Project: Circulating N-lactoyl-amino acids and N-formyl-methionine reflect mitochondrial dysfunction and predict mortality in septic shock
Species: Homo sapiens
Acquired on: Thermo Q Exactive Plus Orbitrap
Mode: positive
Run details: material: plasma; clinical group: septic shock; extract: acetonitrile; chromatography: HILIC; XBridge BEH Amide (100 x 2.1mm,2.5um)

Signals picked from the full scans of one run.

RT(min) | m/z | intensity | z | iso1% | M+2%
5.21 | 347.095 | 9.0e5 | 1 | 17 | -
5.21 | 80.050 | 8.4e5 | - | - | -
5.21 | 217.082 | 7.2e5 | - | - | -
5.21 | 458.202 | 6.3e5 | - | - | -
5.21 | 246.170 | 5.7e5 | - | - | -
5.21 | 317.056 | 5.4e5 | - | - | -
5.21 | 463.157 | 5.3e5 | - | - | -
5.21 | 224.059 | 4.0e5 | - | - | -
5.21 | 168.096 | 3.7e5 | - | - | -
5.21 | 272.134 | 3.4e5 | - | - | -
5.21 | 342.139 | 2.6e5 | - | - | -
5.21 | 386.146 | 2.2e5 | - | - | -
5.21 | 203.149 | 2.1e5 | - | - | -
5.21 | 329.157 | 1.8e5 | - | - | -
5.21 | 339.038 | 1.8e5 | - | - | -
5.21 | 163.042 | 1.7e5 | - | - | -
5.21 | 255.108 | 1.5e5 | - | - | -
5.21 | 117.077 | 1.3e5 | - | - | -
5.21 | 185.104 | 1.2e5 | - | - | -
5.21 | 530.146 | 1.1e5 | - | - | -
5.21 | 133.105 | 1.1e5 | - | - | -
5.21 | 415.132 | 9.9e4 | - | - | -
5.23 | 245.150 | 8.5e5 | - | - | -
5.23 | 104.074 | 5.3e5 | - | - | -
5.23 | 281.113 | 4.4e5 | - | - | -
5.23 | 188.092 | 3.9e5 | - | - | -
5.23 | 121.040 | 3.5e5 | - | - | -
5.23 | 498.086 | 3.1e5 | - | - | -
5.23 | 104.067 | 2.7e5 | - | - | -
5.23 | 232.118 | 2.5e5 | - | - | -
5.23 | 291.119 | 2.4e5 | - | - | -
5.23 | 247.060 | 2.1e5 | - | - | -
5.23 | 284.134 | 2.0e5 | - | - | -
5.23 | 409.112 | 1.6e5 | - | - | -
5.23 | 258.119 | 1.4e5 | - | - | -
5.23 | 223.081 | 1.4e5 | - | - | -
5.23 | 206.102 | 1.4e5 | - | - | -
5.23 | 519.101 | 1.3e5 | - | - | -
5.23 | 203.037 | 1.3e5 | - | - | -
5.23 | 541.083 | 1.2e5 | - | - | -
5.24 | 252.078 | 1.2e6 | - | - | -
5.24 | 197.053 | 8.4e5 | - | - | -
5.24 | 164.092 | 8.2e5 | - | - | -
5.24 | 201.031 | 5.8e5 | - | - | -
5.24 | 283.140 | 4.3e5 | - | - | -
5.24 | 276.071 | 4.1e5 | - | - | -
5.24 | 254.100 | 3.7e5 | - | - | -
5.24 | 321.082 | 2.7e5 | - | - | -
5.24 | 261.088 | 2.4e5 | - | - | -
5.24 | 74.060 | 1.6e5 | - | - | -
5.24 | 119.082 | 1.1e5 | - | - | -
5.26 | 366.116 | 1.6e6 | - | - | -
5.26 | 190.107 | 1.0e6 | - | - | -
5.26 | 350.154 | 9.7e5 | - | - | -
5.26 | 132.077 | 8.6e5 | - | - | -
5.26 | 240.062 | 8.3e5 | - | - | -
5.26 | 191.103 | 7.8e5 | - | - | -
5.26 | 291.106 | 7.5e5 | - | - | -
5.26 | 213.000 | 4.6e5 | - | - | -
5.26 | 208.118 | 4.3e5 | - | - | -
5.26 | 147.113 | 3.3e5 | - | - | -
5.26 | 402.126 | 2.7e5 | - | - | -
5.26 | 155.043 | 2.6e5 | - | - | -
5.26 | 307.026 | 2.6e5 | - | - | -
5.26 | 176.092 | 2.3e5 | - | - | -
5.26 | 112.051 | 1.9e5 | - | - | -
5.26 | 189.124 | 1.6e5 | - | - | -
5.28 | 114.066 | 1.5e6 | - | - | -
5.28 | 205.118 | 1.4e6 | 1 | 8 | -
5.28 | 280.091 | 1.2e6 | - | - | -
5.28 | 334.140 | 9.7e5 | - | - | -
5.28 | 308.141 | 7.7e5 | - | - | -
5.28 | 302.142 | 6.6e5 | - | - | -
5.28 | 258.109 | 5.2e5 | - | - | -
5.28 | 156.077 | 5.1e5 | - | - | -
5.28 | 110.071 | 4.7e5 | - | - | -
5.28 | 227.139 | 3.4e5 | - | - | -
5.28 | 265.105 | 2.6e5 | - | - | -
5.28 | 249.085 | 2.5e5 | - | - | -
5.28 | 139.098 | 2.2e5 | - | - | -
5.28 | 235.025 | 2.1e5 | - | - | -
5.28 | 168.113 | 1.4e5 | - | - | -
5.28 | 136.062 | 1.3e5 | - | - | -
5.28 | 232.129 | 1.3e5 | - | - | -
5.28 | 224.095 | 1.1e5 | - | - | -
5.28 | 116.107 | 9.9e4 | - | - | -
5.30 | 304.158 | 1.2e6 | 1 | 14 | 8
5.30 | 370.064 | 1.1e6 | - | - | -
5.30 | 267.120 | 9.4e5 | - | - | -
5.30 | 432.064 | 8.5e5 | - | - | -
5.30 | 191.018 | 6.8e5 | - | - | -
5.30 | 215.139 | 6.8e5 | - | - | -
5.30 | 160.097 | 4.0e5 | - | - | -
5.30 | 306.173 | 3.9e5 | - | - | -
5.30 | 337.064 | 3.8e5 | - | - | -
5.30 | 120.066 | 3.7e5 | - | - | -
5.30 | 252.143 | 3.3e5 | - | - | -
5.30 | 245.161 | 2.9e5 | - | - | -
5.30 | 218.060 | 2.6e5 | - | - | -
5.30 | 208.100 | 2.3e5 | - | - | -
5.30 | 226.155 | 1.9e5 | - | - | -
5.30 | 503.279 | 1.9e5 | - | - | -
5.30 | 99.055 | 1.8e5 | - | - | -
5.30 | 175.119 | 1.6e5 | - | - | -
5.30 | 227.103 | 1.6e5 | - | - | -
5.30 | 194.102 | 1.5e5 | - | - | -
5.30 | 276.084 | 1.5e5 | - | - | -
5.30 | 72.044 | 1.1e5 | - | - | -
5.30 | 213.043 | 1.0e5 | - | - | -
5.30 | 124.039 | 8.1e4 | - | - | -
5.32 | 388.074 | 1.5e6 | 1 | 13 | 8
5.32 | 309.102 | 1.1e6 | - | - | -
5.32 | 230.186 | 7.4e5 | 1 | 12 | -
5.32 | 88.076 | 5.4e5 | - | - | -
5.32 | 194.118 | 5.1e5 | 1 | 13 | -
5.32 | 277.097 | 5.0e5 | - | - | -
5.32 | 285.119 | 3.3e5 | - | - | -
5.32 | 228.098 | 3.0e5 | - | - | -
5.32 | 227.128 | 1.8e5 | - | - | -
5.32 | 214.028 | 1.8e5 | - | - | -
5.32 | 125.071 | 1.7e5 | - | - | -
5.32 | 170.093 | 1.4e5 | - | - | -
5.32 | 332.102 | 1.2e5 | - | - | -
5.32 | 97.040 | 8.9e4 | - | - | -
5.32 | 76.076 | 7.4e4 | - | - | -
5.34 | 125.004 | 7.3e5 | - | - | -
5.34 | 160.108 | 6.9e5 | - | - | -
5.34 | 344.207 | 6.2e5 | 1 | 16 | -
5.34 | 559.044 | 5.6e5 | - | - | -
5.34 | 117.066 | 5.6e5 | - | - | -
5.34 | 167.027 | 5.5e5 | - | - | -
5.34 | 126.012 | 4.2e5 | - | - | -
5.34 | 324.058 | 3.3e5 | - | - | -
5.34 | 93.065 | 2.4e5 | - | - | -
5.34 | 261.102 | 2.0e5 | - | - | -
5.34 | 407.076 | 1.5e5 | - | - | -
5.34 | 159.076 | 1.4e5 | - | - | -
5.34 | 318.095 | 1.4e5 | - | - | -
5.34 | 117.102 | 7.5e4 | - | - | -
5.36 | 225.047 | 1.3e6 | - | - | -
5.36 | 279.048 | 5.9e5 | - | - | -
5.36 | 318.123 | 5.5e5 | - | - | -
5.36 | 249.037 | 4.8e5 | - | - | -
5.36 | 283.094 | 4.0e5 | - | - | -
5.36 | 143.082 | 4.0e5 | - | - | -
5.36 | 375.098 | 3.9e5 | - | - | -
5.36 | 221.025 | 2.6e5 | - | - | -
5.36 | 218.043 | 1.9e5 | - | - | -
5.36 | 446.136 | 1.9e5 | - | - | -
5.36 | 402.098 | 1.8e5 | - | - | -
5.36 | 131.082 | 1.1e5 | - | - | -
5.36 | 244.093 | 8.3e4 | - | - | -
5.38 | 78.956 | 1.8e5 | - | - | -
5.40 | 120.966 | 3.8e5 | - | - | -
5.40 | 282.903 | 2.4e5 | - | - | -
5.40 | 200.068 | 1.8e5 | - | - | -
5.40 | 226.972 | 8.9e4 | - | - | -
5.42 | 256.982 | 1.3e6 | - | - | -
5.42 | 156.042 | 1.3e6 | 1 | 5 | 8
5.42 | 166.951 | 7.5e5 | - | - | -
5.42 | 179.982 | 6.8e5 | - | - | -
5.42 | 84.911 | 5.7e5 | - | - | -
5.42 | 244.948 | 5.2e5 | - | - | -
5.42 | 263.003 | 4.3e5 | - | - | -
5.42 | 136.993 | 3.7e5 | - | - | -
5.42 | 86.909 | 3.0e5 | - | - | -
5.42 | 279.111 | 2.4e5 | - | - | -
5.42 | 212.956 | 2.3e5 | - | - | -
5.42 | 317.004 | 2.1e5 | - | - | -
5.42 | 169.961 | 2.1e5 | - | - | -
5.42 | 114.893 | 2.0e5 | - | - | -
5.42 | 365.087 | 1.8e5 | - | - | -
5.42 | 670.716 | 1.7e5 | - | - | -
5.42 | 196.961 | 1.5e5 | - | - | -
5.42 | 572.741 | 1.1e5 | - | - | -
5.42 | 219.947 | 1.1e5 | - | - | -
5.42 | 242.079 | 1.0e5 | - | - | -
5.42 | 476.763 | 1.0e5 | - | - | -
5.42 | 198.053 | 9.4e4 | - | - | -
5.44 | 136.934 | 1.4e6 | - | - | -
5.44 | 608.718 | 3.2e5 | - | - | -
5.44 | 356.855 | 3.1e5 | - | - | -
5.44 | 258.981 | 1.9e5 | - | - | -
5.44 | 624.749 | 1.7e5 | - | - | -
5.44 | 140.942 | 1.6e5 | - | - | -
5.44 | 572.761 | 1.4e5 | - | - | -
5.44 | 123.920 | 1.4e5 | - | - | -
5.44 | 308.850 | 1.4e5 | - | - | -
5.44 | 246.946 | 8.4e4 | - | - | -
5.46 | 136.887 | 5.4e5 | - | - | -
5.46 | 176.884 | 5.3e5 | - | - | -
5.46 | 617.772 | 3.9e5 | - | - | -
5.46 | 766.713 | 3.8e5 | - | - | -
5.46 | 274.910 | 3.7e5 | - | - | -
5.46 | 715.750 | 3.1e5 | - | - | -
5.46 | 474.784 | 3.0e5 | - | - | -
5.46 | 722.725 | 1.9e5 | - | - | -
5.46 | 588.751 | 1.9e5 | - | - | -
5.46 | 510.741 | 1.7e5 | - | - | -
5.46 | 854.658 | 1.4e5 | - | - | -
5.46 | 121.916 | 1.3e5 | - | - | -
5.46 | 614.808 | 9.5e4 | - | - | -
5.46 | 236.892 | 9.2e4 | - | - | -
5.46 | 358.853 | 8.2e4 | - | - | -
5.48 | 532.845 | 1.4e6 | 1 | 12 | 10
5.48 | 486.838 | 1.4e6 | - | - | -
5.48 | 822.779 | 1.3e6 | 1 | 29 | 70
5.48 | 862.715 | 1.3e6 | 1 | 31 | 70
5.48 | 434.867 | 1.2e6 | 1 | 10 | -
5.48 | 330.819 | 1.2e6 | - | - | -
5.48 | 630.823 | 1.2e6 | 1 | 12 | 9
5.48 | 180.872 | 1.0e6 | - | - | -
5.48 | 414.897 | 9.1e5 | - | - | -
5.48 | 472.786 | 8.3e5 | - | - | -
5.48 | 960.692 | 8.0e5 | 1 | 42 | 82
5.48 | 112.896 | 6.8e5 | - | - | -
5.48 | 220.902 | 6.8e5 | - | - | -
5.48 | 376.825 | 6.8e5 | - | - | -
5.48 | 194.905 | 6.2e5 | - | - | -
5.48 | 488.836 | 5.9e5 | - | - | -
5.48 | 630.782 | 5.7e5 | - | - | -
5.48 | 512.874 | 5.5e5 | - | - | -
5.48 | 388.861 | 5.1e5 | - | - | -
5.48 | 920.756 | 5.1e5 | - | - | -
5.48 | 294.880 | 5.1e5 | - | - | -
5.48 | 618.772 | 5.0e5 | - | - | -
5.48 | 716.748 | 5.0e5 | - | - | -
5.48 | 121.923 | 5.0e5 | - | - | -
5.48 | 432.851 | 4.9e5 | - | - | -
5.48 | 668.737 | 4.9e5 | 1 | 19 | 53
5.48 | 428.796 | 4.5e5 | - | - | -
5.48 | 610.851 | 4.4e5 | - | - | -
5.48 | 532.806 | 4.3e5 | - | - | -
5.48 | 922.755 | 4.3e5 | - | - | -
5.48 | 586.813 | 4.2e5 | - | - | -
5.48 | 717.746 | 4.1e5 | - | - | -
5.48 | 180.966 | 4.0e5 | - | - | -
5.48 | 804.672 | 3.9e5 | 1 | 56 | 74
5.48 | 570.762 | 3.8e5 | - | - | -
5.48 | 728.801 | 3.8e5 | - | - | -
5.48 | 138.932 | 3.7e5 | - | - | -
5.48 | 670.760 | 3.7e5 | - | - | -
5.48 | 687.727 | 3.5e5 | 1 | 51 | -
5.48 | 638.740 | 3.3e5 | - | - | -
5.48 | 785.702 | 3.3e5 | 1 | 76 | 46
5.48 | 736.715 | 3.2e5 | - | - | -
5.48 | 696.781 | 3.2e5 | - | - | -
5.48 | 834.691 | 3.1e5 | 1 | 64 | -
5.48 | 826.775 | 3.0e5 | - | - | -
5.48 | 735.717 | 3.0e5 | - | - | -
5.48 | 706.696 | 2.8e5 | - | - | -
5.48 | 883.680 | 2.8e5 | - | - | -
5.48 | 236.903 | 2.8e5 | - | - | -
5.48 | 474.803 | 2.7e5 | - | - | -
5.48 | 320.877 | 2.6e5 | - | - | -
5.48 | 416.895 | 2.6e5 | - | - | -
5.48 | 884.676 | 2.6e5 | - | - | -
5.48 | 815.723 | 2.5e5 | - | - | -
5.48 | 708.695 | 2.4e5 | - | - | -
5.48 | 637.740 | 2.4e5 | - | - | -
5.48 | 390.859 | 2.3e5 | - | - | -
5.48 | 572.780 | 2.3e5 | - | - | -
5.48 | 514.833 | 2.2e5 | - | - | -
5.48 | 136.071 | 2.1e5 | - | - | -
5.48 | 589.749 | 2.0e5 | - | - | -
5.48 | 668.261 | 2.0e5 | - | - | -
5.48 | 434.849 | 2.0e5 | - | - | -
5.48 | 137.818 | 2.0e5 | - | - | -
5.48 | 686.728 | 2.0e5 | - | - | -
5.48 | 514.872 | 2.0e5 | - | - | -
5.48 | 526.772 | 1.9e5 | - | - | -
5.48 | 902.649 | 1.9e5 | - | - | -
5.48 | 83.222 | 1.8e5 | - | - | -
5.48 | 180.878 | 1.8e5 | - | - | -
5.48 | 534.805 | 1.7e5 | - | - | -
5.48 | 454.832 | 1.7e5 | - | - | -
5.48 | 434.830 | 1.6e5 | - | - | -
5.48 | 276.868 | 1.5e5 | - | - | -
5.48 | 813.726 | 1.5e5 | - | - | -
5.48 | 650.786 | 1.5e5 | - | - | -
5.48 | 332.692 | 1.4e5 | - | - | -
5.48 | 182.888 | 1.3e5 | - | - | -
5.48 | 552.810 | 1.2e5 | - | - | -
5.48 | 138.884 | 1.1e5 | - | - | -
5.48 | 476.782 | 9.8e4 | - | - | -
5.48 | 232.967 | 9.8e4 | - | - | -
5.48 | 329.609 | 9.5e4 | - | - | -
5.48 | 193.998 | 9.0e4 | - | - | -
5.50 | 122.925 | 1.2e6 | - | - | -
5.50 | 318.879 | 1.1e6 | - | - | -
5.50 | 374.809 | 9.7e5 | - | - | -
5.50 | 138.920 | 8.2e5 | - | - | -
5.50 | 240.073 | 7.9e5 | - | - | -
5.50 | 584.815 | 7.8e5 | - | - | -
5.50 | 278.029 | 6.9e5 | - | - | -
5.50 | 276.850 | 6.8e5 | - | - | -
5.50 | 109.917 | 3.5e5 | - | - | -
5.50 | 632.782 | 3.1e5 | - | - | -
5.50 | 376.807 | 3.0e5 | - | - | -
5.50 | 138.933 | 3.0e5 | - | - | -
5.50 | 904.645 | 2.6e5 | - | - | -
5.50 | 416.855 | 1.8e5 | - | - | -
5.50 | 612.809 | 1.7e5 | - | - | -
5.50 | 315.879 | 1.7e5 | - | - | -
5.50 | 612.849 | 1.7e5 | - | - | -
5.50 | 833.694 | 1.6e5 | - | - | -
5.50 | 534.786 | 1.5e5 | - | - | -
5.50 | 124.923 | 1.4e5 | - | - | -
5.50 | 534.824 | 1.0e5 | - | - | -
5.52 | 562.883 | 1.2e6 | - | - | -
5.52 | 207.978 | 9.8e5 | - | - | -
5.52 | 753.829 | 5.3e5 | - | - | -
5.52 | 756.839 | 4.9e5 | - | - | -
5.52 | 695.785 | 3.4e5 | - | - | -
5.52 | 697.784 | 3.0e5 | - | - | -
5.52 | 793.762 | 2.4e5 | - | - | -
5.52 | 854.814 | 2.4e5 | - | - | -
5.52 | 79.990 | 2.2e5 | - | - | -
5.52 | 597.808 | 2.1e5 | - | - | -
5.52 | 662.862 | 2.1e5 | - | - | -
5.52 | 853.804 | 1.7e5 | - | - | -
5.52 | 79.925 | 8.2e4 | - | - | -
5.54 | 396.968 | 1.5e6 | - | - | -
5.54 | 322.920 | 1.4e6 | - | - | -
5.54 | 319.910 | 1.4e6 | - | - | -
5.54 | 687.889 | 1.2e6 | - | - | -
5.54 | 589.912 | 1.1e6 | - | - | -
5.54 | 224.943 | 1.1e6 | - | - | -
5.54 | 390.947 | 1.1e6 | - | - | -
5.54 | 292.971 | 9.7e5 | - | - | -
5.54 | 491.934 | 9.3e5 | - | - | -
5.54 | 464.906 | 9.2e5 | - | - | -
5.54 | 401.856 | 8.0e5 | - | - | -
5.54 | 404.866 | 7.9e5 | - | - | -
5.54 | 690.899 | 7.3e5 | - | - | -
5.54 | 221.933 | 7.1e5 | - | - | -
5.54 | 592.922 | 6.2e5 | - | - | -
5.54 | 77.927 | 5.7e5 | - | - | -
5.54 | 494.945 | 5.5e5 | - | - | -
5.54 | 297.979 | 4.7e5 | - | - | -
5.54 | 306.889 | 4.6e5 | - | - | -
5.54 | 324.918 | 4.2e5 | - | - | -
5.54 | 366.912 | 3.7e5 | - | - | -
5.54 | 406.864 | 3.7e5 | - | - | -
5.54 | 499.833 | 3.7e5 | - | - | -
5.54 | 591.910 | 3.6e5 | - | - | -
5.54 | 562.863 | 3.2e5 | - | - | -
5.54 | 758.839 | 3.2e5 | - | - | -
5.54 | 321.908 | 3.1e5 | - | - | -
5.54 | 363.901 | 3.1e5 | - | - | -
5.54 | 796.775 | 3.0e5 | - | - | -
5.54 | 600.820 | 3.0e5 | - | - | -
5.54 | 692.899 | 2.9e5 | - | - | -
5.54 | 403.854 | 2.6e5 | - | - | -
5.54 | 559.853 | 2.6e5 | - | - | -
5.54 | 464.887 | 2.2e5 | - | - | -
5.54 | 365.917 | 2.2e5 | - | - | -
5.54 | 461.877 | 2.2e5 | - | - | -
5.54 | 420.897 | 2.1e5 | - | - | -
5.54 | 755.829 | 2.0e5 | - | - | -
5.54 | 172.973 | 1.9e5 | - | - | -
5.54 | 851.807 | 1.9e5 | - | - | -
5.54 | 286.957 | 1.6e5 | - | - | -
5.54 | 362.856 | 1.4e5 | - | - | -
5.54 | 348.957 | 1.4e5 | - | - | -
5.54 | 176.955 | 1.0e5 | - | - | -
5.56 | 502.843 | 4.2e5 | - | - | -
5.56 | 303.879 | 3.3e5 | - | - | -
5.56 | 136.923 | 3.0e5 | - | - | -
5.56 | 136.960 | 2.5e5 | - | - | -
5.56 | 660.838 | 2.2e5 | - | - | -
5.56 | 136.953 | 1.9e5 | - | - | -
5.56 | 501.831 | 1.3e5 | - | - | -
5.57 | 403.943 | 1.1e6 | - | - | -
5.57 | 308.984 | 9.0e5 | - | - | -
5.57 | 338.002 | 8.9e5 | - | - | -
5.57 | 307.964 | 7.3e5 | - | - | -
5.57 | 334.992 | 6.5e5 | - | - | -
5.57 | 245.945 | 6.4e5 | - | - | -
5.57 | 501.920 | 6.2e5 | - | - | -
5.57 | 441.958 | 5.6e5 | - | - | -
5.57 | 175.050 | 4.9e5 | - | - | -
5.57 | 599.897 | 4.5e5 | - | - | -
5.57 | 345.979 | 4.4e5 | - | - | -
5.57 | 539.935 | 2.8e5 | - | - | -
5.57 | 277.097 | 2.2e5 | - | - | -
5.57 | 133.074 | 1.8e5 | - | - | -
5.57 | 367.150 | 1.7e5 | - | - | -
5.57 | 345.901 | 1.4e5 | - | - | -
5.59 | 245.054 | 5.7e5 | - | - | -
5.59 | 279.051 | 4.8e5 | - | - | -
5.59 | 272.978 | 2.1e5 | - | - | -
5.59 | 268.114 | 8.5e4 | - | - | -
5.61 | 241.095 | 8.4e5 | - | - | -
5.61 | 351.069 | 5.5e5 | - | - | -
5.61 | 203.139 | 4.9e5 | - | - | -
5.61 | 330.139 | 2.6e5 | - | - | -
5.61 | 98.926 | 2.3e5 | - | - | -
5.61 | 474.765 | 2.1e5 | - | - | -
5.61 | 632.760 | 2.0e5 | - | - | -
